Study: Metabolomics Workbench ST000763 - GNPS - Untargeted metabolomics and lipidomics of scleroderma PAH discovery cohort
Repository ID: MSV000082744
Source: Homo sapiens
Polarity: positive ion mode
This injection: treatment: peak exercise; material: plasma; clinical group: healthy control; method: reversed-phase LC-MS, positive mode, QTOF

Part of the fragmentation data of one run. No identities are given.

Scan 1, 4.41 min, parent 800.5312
peakList = [(149.022,2),(184.072,22),(219.172,2),(392.283,5),(393.291,3),(463.375,2),(696.522,2),(701.401,2),(720.536,4),(782.566,100)]

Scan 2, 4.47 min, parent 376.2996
peakList = [(81.074,9),(84.080,6),(100.108,10),(100.125,7),(256.959,62),(267.269,38),(274.974,6),(277.082,6),(315.940,24),(316.013,24),(341.270,25),(341.305,6),(359.178,19),(359.309,24),(372.255,19),(374.272,100)]

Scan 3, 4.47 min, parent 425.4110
peakList = [(88.077,49),(88.114,100),(239.153,3),(326.286,5),(425.412,41)]

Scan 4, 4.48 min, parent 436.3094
peakList = [(71.087,1),(98.977,1),(149.023,18),(167.036,4),(261.153,2),(279.162,4),(374.275,5),(376.288,49),(391.282,21),(418.342,1),(419.162,8),(419.315,2),(436.310,100)]

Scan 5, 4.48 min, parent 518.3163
peakList = [(100.114,34),(171.098,2),(180.976,9),(180.988,4),(359.195,3),(360.321,80),(417.154,5),(417.168,9),(417.250,7),(430.333,3),(458.283,11),(458.298,5),(473.313,7),(518.312,100)]

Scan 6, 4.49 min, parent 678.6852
peakList = [(100.108,4),(184.076,7),(208.210,3),(256.257,2),(303.305,4),(306.314,4),(321.333,2),(322.327,5),(323.320,12),(338.342,31),(339.347,91),(340.350,98),(341.096,21),(341.350,13),(341.369,2),(605.293,7),(678.684,100)]

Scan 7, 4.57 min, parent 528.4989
peakList = [(59.062,2),(83.088,3),(88.079,1),(88.114,2),(100.114,41),(185.151,2),(363.332,1),(393.367,1),(411.381,4),(461.402,3),(468.298,2),(468.336,2),(469.366,2),(493.426,2),(510.355,3),(511.371,1),(511.464,1),(528.494,100)]

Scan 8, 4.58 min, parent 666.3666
peakList = [(335.177,2),(433.153,2),(453.121,2),(509.182,11),(565.245,9),(621.308,94),(666.366,100)]

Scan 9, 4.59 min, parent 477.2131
peakList = [(59.063,2),(159.079,2),(193.041,2),(205.044,2),(213.165,3),(215.143,7),(223.052,12),(271.207,13),(279.115,19),(305.035,11),(335.176,42),(361.097,31),(417.157,100),(477.214,7)]

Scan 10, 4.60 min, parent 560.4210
peakList = [(88.076,3),(88.113,18),(417.263,2),(473.317,9),(560.421,100)]

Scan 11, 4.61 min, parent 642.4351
peakList = [(385.298,2),(457.130,2),(505.355,5),(511.192,2),(512.197,9),(513.197,10),(568.259,5),(569.259,10),(621.297,3),(624.322,4),(625.321,100),(625.402,6),(642.435,6)]

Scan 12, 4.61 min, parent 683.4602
peakList = [(336.183,2),(454.128,2),(455.123,3),(509.185,2),(510.188,11),(511.191,16),(566.251,7),(567.255,18),(621.314,4),(622.311,18),(623.316,100)]

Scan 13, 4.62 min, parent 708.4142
peakList = [(88.076,9),(88.113,100),(509.186,5),(565.246,5),(621.309,51),(706.147,9)]

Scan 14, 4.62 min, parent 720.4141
peakList = [(55.058,1),(83.087,3),(100.113,22),(433.155,1),(509.186,3),(565.248,2),(621.310,33),(718.108,3),(720.413,100)]

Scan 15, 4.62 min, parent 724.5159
peakList = [(100.114,4),(101.117,2),(102.129,35),(103.089,3),(103.132,11),(104.071,3),(184.071,9),(509.186,3),(511.190,4),(566.250,4),(567.247,6),(621.307,15),(622.311,27),(623.317,100),(624.325,3),(667.205,6),(683.231,47),(707.473,2)]

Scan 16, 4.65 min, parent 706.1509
peakList = [(84.081,9),(85.086,7),(86.100,9),(184.073,16),(355.067,5),(359.058,4),(373.114,3),(374.099,7),(431.084,6),(449.130,3),(565.252,5),(621.306,32),(622.300,16),(623.322,9),(645.276,12),(645.313,17),(646.295,100),(688.511,4)]

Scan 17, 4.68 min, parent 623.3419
peakList = [(223.051,13),(224.056,11),(271.204,7),(272.209,10),(273.210,6),(279.113,10),(280.117,13),(281.120,7),(335.176,7),(336.180,13),(337.182,11),(454.125,17),(455.128,24),(509.184,8),(510.188,44),(511.191,100),(566.249,21),(567.253,80)]

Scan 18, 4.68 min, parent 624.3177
peakList = [(223.051,1),(224.056,2),(272.210,1),(279.113,1),(280.119,2),(281.121,2),(336.179,2),(337.183,2),(338.185,1),(454.127,1),(455.122,3),(456.132,3),(510.188,2),(511.188,11),(512.191,18),(567.252,4),(568.253,16),(624.318,100)]

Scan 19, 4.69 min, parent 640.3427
peakList = [(223.052,3),(224.055,3),(272.209,3),(279.115,3),(280.118,4),(335.176,3),(336.181,5),(337.184,4),(454.127,5),(455.129,7),(509.184,3),(510.188,17),(511.190,26),(566.250,9),(567.253,33),(622.313,8),(623.314,100),(640.341,16)]

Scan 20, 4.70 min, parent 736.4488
peakList = [(116.108,16),(116.143,100),(184.070,4),(565.256,3),(621.299,6),(621.321,7),(622.307,4),(623.294,2),(623.318,4),(676.407,8)]

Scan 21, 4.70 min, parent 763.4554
peakList = [(142.138,2),(143.116,39),(143.154,100),(184.072,4),(621.315,3),(622.296,2),(643.285,4),(643.311,2),(703.297,29),(719.334,4),(721.306,3),(722.255,5)]

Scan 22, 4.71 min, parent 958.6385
peakList = [(338.340,24),(509.186,6),(565.240,6),(619.344,2),(621.308,100),(958.639,70)]

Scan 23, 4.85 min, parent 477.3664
peakList = [(59.063,52),(215.144,2),(223.049,3),(239.134,2),(271.203,2),(279.113,4),(305.038,1),(335.176,8),(361.085,3),(361.104,2),(394.234,2),(417.158,19),(445.368,2),(459.409,2),(460.285,2),(477.367,100)]

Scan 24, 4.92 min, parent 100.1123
peakList = [(53.042,4),(55.058,100),(83.088,74),(100.114,59)]

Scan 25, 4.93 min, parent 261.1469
peakList = [(98.976,100),(99.978,36),(100.978,7),(140.000,30),(140.987,11),(141.003,30),(158.996,20),(159.035,56),(160.004,16),(160.032,41),(173.087,5),(184.092,10),(200.063,19),(201.025,34),(201.061,28),(219.088,15),(219.120,8),(220.024,5)]

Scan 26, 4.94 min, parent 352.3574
peakList = [(59.065,3),(74.099,4),(84.082,3),(86.100,3),(95.088,4),(100.111,7),(167.076,4),(237.120,4),(251.144,9),(251.162,5),(253.143,9),(265.171,5),(279.093,7),(293.286,2),(310.174,16),(335.274,5),(335.292,4),(352.355,100)]

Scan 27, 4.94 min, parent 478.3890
peakList = [(59.065,2),(88.077,12),(88.114,73),(433.326,3),(460.162,3),(478.384,100)]

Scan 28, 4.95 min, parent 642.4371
peakList = [(100.114,4),(105.072,21),(119.087,4),(129.059,6),(385.289,7),(505.358,11),(519.321,6),(601.445,19),(607.402,3),(625.313,29),(625.336,9),(625.400,94),(642.441,100)]

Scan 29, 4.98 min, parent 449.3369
peakList = [(59.063,57),(350.340,14),(389.336,1),(405.031,1),(408.361,1),(432.361,3),(449.335,100)]

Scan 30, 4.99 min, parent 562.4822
peakList = [(55.061,1),(83.090,2),(88.115,2),(100.113,42),(172.142,2),(337.242,1),(463.359,1),(479.259,2),(484.320,1),(502.334,5),(527.421,2),(544.512,2),(545.468,2),(545.478,1),(562.483,100)]

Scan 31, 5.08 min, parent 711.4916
peakList = [(59.064,65),(184.075,49),(514.447,14),(514.471,77),(528.465,37),(638.449,50),(638.475,86),(652.447,10),(697.521,100)]

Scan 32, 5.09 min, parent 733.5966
peakList = [(184.073,29),(675.543,100),(733.595,18)]

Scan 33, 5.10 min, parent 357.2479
peakList = [(55.058,1),(83.090,3),(86.099,3),(100.116,1),(118.920,8),(136.931,3),(149.136,1),(162.947,22),(184.065,1),(222.017,8),(236.236,7),(239.137,2),(264.267,6),(294.200,2),(296.955,1),(312.161,2),(348.243,27),(357.247,100)]

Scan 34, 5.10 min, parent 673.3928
peakList = [(100.117,13),(184.072,100),(560.069,15),(574.407,45),(638.512,16),(655.511,5)]

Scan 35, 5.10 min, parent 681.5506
peakList = [(86.098,1),(468.468,2),(474.468,2),(492.486,1),(498.484,13),(509.188,2),(565.248,2),(621.309,6),(622.477,29),(681.552,100)]

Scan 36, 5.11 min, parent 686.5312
peakList = [(184.072,34),(280.265,2),(474.469,7),(492.475,3),(514.459,21),(638.452,40),(645.290,4),(656.995,5),(675.544,100),(686.528,68)]

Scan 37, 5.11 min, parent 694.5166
peakList = [(74.097,1),(236.236,1),(253.256,1),(280.263,1),(346.009,1),(407.259,1),(448.784,2),(474.468,7),(492.477,8),(579.532,27),(624.393,1),(635.453,1),(654.422,2),(664.975,7),(669.475,1),(694.517,100)]

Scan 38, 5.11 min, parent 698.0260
peakList = [(146.979,4),(474.474,3),(475.470,2),(514.459,74),(515.462,25),(638.145,3),(638.449,100),(639.456,39),(698.027,21)]

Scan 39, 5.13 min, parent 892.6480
peakList = [(59.063,1),(184.069,1),(236.238,1),(264.267,1),(474.466,1),(492.479,10),(510.493,2),(654.532,1),(672.541,1),(697.520,2),(816.582,12),(834.601,4),(834.669,1),(889.800,1),(892.646,100)]

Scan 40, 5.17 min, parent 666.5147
peakList = [(184.073,3),(453.122,3),(509.186,10),(565.248,9),(590.453,2),(608.465,47),(621.310,100),(649.336,4),(666.515,16)]

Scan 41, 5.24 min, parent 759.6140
peakList = [(184.073,26),(701.557,100)]

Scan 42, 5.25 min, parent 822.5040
peakList = [(184.072,10),(496.343,1),(586.337,1),(604.330,1),(639.502,1),(665.452,1),(720.532,1),(721.033,2),(724.538,5),(739.505,1),(740.504,2),(763.429,1),(763.491,1),(764.567,1),(766.469,1),(792.508,1),(804.555,18),(822.506,100)]

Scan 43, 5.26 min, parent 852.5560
peakList = [(184.073,13),(575.502,16),(794.566,1),(834.599,9),(835.529,3),(852.550,100)]

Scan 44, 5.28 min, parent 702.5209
peakList = [(125.000,5),(184.072,100),(185.076,37),(684.551,9),(700.316,5)]

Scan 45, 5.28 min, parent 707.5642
peakList = [(184.072,1),(494.500,1),(500.484,2),(518.488,1),(518.505,1),(524.502,13),(608.462,1),(648.494,24),(677.993,1),(707.567,100)]

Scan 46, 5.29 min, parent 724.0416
peakList = [(146.979,3),(500.481,2),(518.494,2),(540.475,81),(541.478,35),(664.466,100),(665.469,61),(724.044,25)]

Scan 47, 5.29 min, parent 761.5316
peakList = [(184.073,24),(185.075,6),(186.077,2),(540.472,3),(664.467,5),(701.991,3),(702.559,12),(703.564,100),(723.540,14),(731.518,8)]

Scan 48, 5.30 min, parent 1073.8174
peakList = [(540.488,2),(664.469,14),(722.448,2),(723.540,100),(724.547,5),(1073.804,89)]

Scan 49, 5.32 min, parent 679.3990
peakList = [(59.063,78),(184.073,100),(185.075,29),(621.347,57)]

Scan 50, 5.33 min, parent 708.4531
peakList = [(88.077,4),(88.113,45),(184.071,3),(415.169,3),(495.500,3),(524.497,3),(525.503,20),(621.344,100),(648.491,5),(648.512,4),(649.494,38),(691.343,3)]

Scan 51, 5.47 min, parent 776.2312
peakList = [(184.073,62),(185.077,9),(281.051,11),(297.081,5),(341.027,9),(355.071,28),(371.099,25),(429.086,17),(445.115,18),(503.108,13),(593.452,9),(616.171,8),(617.179,18),(689.564,12),(709.040,7),(717.448,12),(746.007,8),(776.234,100)]

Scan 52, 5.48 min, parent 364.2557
peakList = [(55.059,2),(88.113,1),(100.112,8),(118.920,2),(135.925,3),(150.026,3),(162.947,19),(222.016,8),(239.139,6),(240.031,2),(250.256,16),(262.158,3),(287.156,5),(294.206,4),(329.246,2),(329.262,3),(355.253,25),(364.258,100)]

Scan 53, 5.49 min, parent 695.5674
peakList = [(482.491,2),(488.481,1),(506.489,1),(512.500,11),(580.536,17),(636.493,26),(695.564,100)]

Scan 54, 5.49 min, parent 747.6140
peakList = [(184.072,34),(689.556,100)]

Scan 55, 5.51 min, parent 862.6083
peakList = [(184.072,10),(585.519,8),(777.524,3),(803.538,2),(804.553,100),(845.475,4),(845.550,7),(862.602,30)]

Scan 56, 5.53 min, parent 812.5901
peakList = [(184.073,13),(627.529,3),(754.535,100),(812.589,35)]

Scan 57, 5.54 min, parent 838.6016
peakList = [(184.073,12),(753.532,3),(780.552,100),(838.600,39)]

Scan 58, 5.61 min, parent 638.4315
peakList = [(88.115,3),(215.143,2),(279.110,3),(335.176,4),(453.119,6),(509.186,16),(565.245,13),(621.308,100),(638.432,17)]

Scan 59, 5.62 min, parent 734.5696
peakList = [(184.072,22),(185.075,6),(186.078,6),(264.264,4),(272.260,2),(282.279,11),(300.289,3),(518.487,3),(536.502,9),(554.512,53),(572.522,100),(593.463,5),(609.263,2),(635.361,80),(716.575,3),(732.124,2)]

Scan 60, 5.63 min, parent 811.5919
peakList = [(184.072,15),(185.073,2),(339.292,1),(622.485,1),(625.498,1),(625.523,3),(626.520,38),(628.497,2),(694.465,3),(726.510,1),(726.560,2),(730.546,1),(752.457,3),(752.512,2),(753.522,14),(793.594,4),(811.598,100)]
